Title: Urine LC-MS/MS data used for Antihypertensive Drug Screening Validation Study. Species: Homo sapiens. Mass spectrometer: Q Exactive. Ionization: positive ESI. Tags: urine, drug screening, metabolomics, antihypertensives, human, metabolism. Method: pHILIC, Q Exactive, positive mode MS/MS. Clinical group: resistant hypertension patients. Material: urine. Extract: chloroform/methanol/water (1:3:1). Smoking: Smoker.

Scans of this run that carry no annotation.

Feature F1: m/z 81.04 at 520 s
53.9978; 0.292
54.0343; 1.000

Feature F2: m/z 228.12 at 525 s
86.0710; 0.043
114.0656; 1.000
115.0623; 0.140
115.0695; 0.845

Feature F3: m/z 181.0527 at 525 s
56.9650; 0.166
61.0288; 0.102
65.0058; 0.070
69.0335; 1.000
71.0491; 0.082
81.0336; 0.053
87.0264; 0.061
99.0437; 0.241
126.0003; 0.046
133.0319; 0.234
163.0417; 0.268
181.0524; 0.049

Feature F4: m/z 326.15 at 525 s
124.0501; 0.186
167.0558; 0.130
194.1032; 1.000
213.0981; 0.059

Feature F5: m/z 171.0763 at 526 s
68.0497; 0.047
81.0447; 0.054
95.0601; 0.388
96.0684; 0.854
97.0757; 0.163
125.0706; 0.454
125.1077; 0.289
171.0773; 1.000

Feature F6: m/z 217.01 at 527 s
62.9294; 0.394
72.0805; 0.051
112.0510; 0.040
122.9616; 0.128
123.9820; 0.070
193.9981; 1.000
217.0134; 0.181

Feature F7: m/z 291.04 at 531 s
64.9276; 0.478
112.0498; 0.040
124.9594; 0.165
125.9803; 0.100
195.9971; 1.000
219.0137; 0.142
291.0437; 0.571

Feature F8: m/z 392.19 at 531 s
114.0667; 1.000
124.0512; 0.080
166.0725; 0.941
167.0574; 0.273

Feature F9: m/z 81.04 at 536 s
53.9978; 0.327
54.0343; 1.000
69.0073; 0.040

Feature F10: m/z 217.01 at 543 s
62.9290; 0.409
122.9616; 0.129
123.9819; 0.075
175.9869; 0.040
193.9982; 1.000
217.0138; 0.172

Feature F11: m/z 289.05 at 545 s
62.9294; 0.458
112.0509; 0.048
114.0657; 0.231
122.9616; 0.185
123.9818; 0.082
175.9863; 0.051
193.9981; 1.000
217.0137; 0.126
289.0477; 0.578

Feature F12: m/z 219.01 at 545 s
64.9275; 0.450
84.0443; 0.075
124.9590; 0.147
125.9804; 0.089
130.0501; 0.049
195.9968; 1.000
219.0132; 0.176

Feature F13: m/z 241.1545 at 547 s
58.0652; 0.325
70.0650; 0.072
82.0652; 0.019
84.0810; 0.159
98.0960; 0.025
128.1072; 0.034
144.1012; 0.015
196.0959; 0.046
241.1531; 1.000

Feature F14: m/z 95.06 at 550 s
53.9978; 1.000
54.0343; 0.675
68.0496; 0.132
95.0601; 0.726

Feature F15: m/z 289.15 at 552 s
62.9294; 0.296
114.0656; 1.000
122.9616; 0.127
193.9981; 0.699

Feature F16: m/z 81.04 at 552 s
53.9978; 0.422
54.0343; 1.000

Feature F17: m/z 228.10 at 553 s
110.0718; 0.089
114.0657; 1.000
115.0624; 0.129
115.0694; 0.761

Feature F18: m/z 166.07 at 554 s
79.0540; 0.041
91.0544; 0.044
103.0546; 0.337
120.0802; 1.000
166.0730; 0.369

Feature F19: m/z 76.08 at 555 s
58.0655; 1.000
59.0730; 0.563

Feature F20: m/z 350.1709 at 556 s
114.0657; 1.000
144.1012; 0.427
254.1363; 0.113

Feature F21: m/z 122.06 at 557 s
58.0656; 1.000
61.0109; 0.190
79.0213; 0.127
122.0626; 0.057

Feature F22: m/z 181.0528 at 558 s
53.0023; 0.043
53.0389; 0.093
56.9651; 0.083
65.0387; 0.045
69.0336; 1.000
71.0492; 0.089
81.0336; 0.098
82.0413; 0.091
85.0107; 0.081
87.0264; 0.090
99.0436; 0.218
103.0208; 0.044
115.0214; 0.087
133.0320; 0.052
145.0312; 0.205
163.0416; 0.217
181.0525; 0.048

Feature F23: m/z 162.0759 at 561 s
55.0183; 0.194
55.0547; 0.042
56.0498; 0.089
58.0655; 0.041
62.0601; 0.123
70.0286; 0.150
84.0443; 0.247
84.0809; 0.280
98.0600; 0.318
101.0232; 0.113
102.0546; 0.220
116.0711; 0.079
116.1067; 0.167
118.0653; 0.084
120.0652; 0.045
126.0551; 1.000
144.0649; 0.481

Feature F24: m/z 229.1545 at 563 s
58.0653; 0.102
60.0811; 0.057
70.0651; 0.636
96.0810; 0.082
114.0553; 0.042
142.0867; 0.259
229.1532; 1.000

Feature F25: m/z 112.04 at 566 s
57.0452; 0.067
68.0496; 0.046
95.0363; 0.342
95.0601; 1.000
112.0397; 0.604

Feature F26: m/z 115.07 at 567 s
70.0654; 1.000
97.0765; 0.070
115.0694; 0.336

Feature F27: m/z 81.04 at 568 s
53.9978; 0.283
54.0343; 1.000

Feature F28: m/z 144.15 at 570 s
58.0652; 1.000
84.0811; 0.741
98.0961; 0.095
102.0548; 0.109

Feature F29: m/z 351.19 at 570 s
70.0650; 1.000
97.0764; 0.064
114.0667; 0.114
115.0869; 0.905

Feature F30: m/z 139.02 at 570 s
56.9652; 1.000
81.0446; 0.166
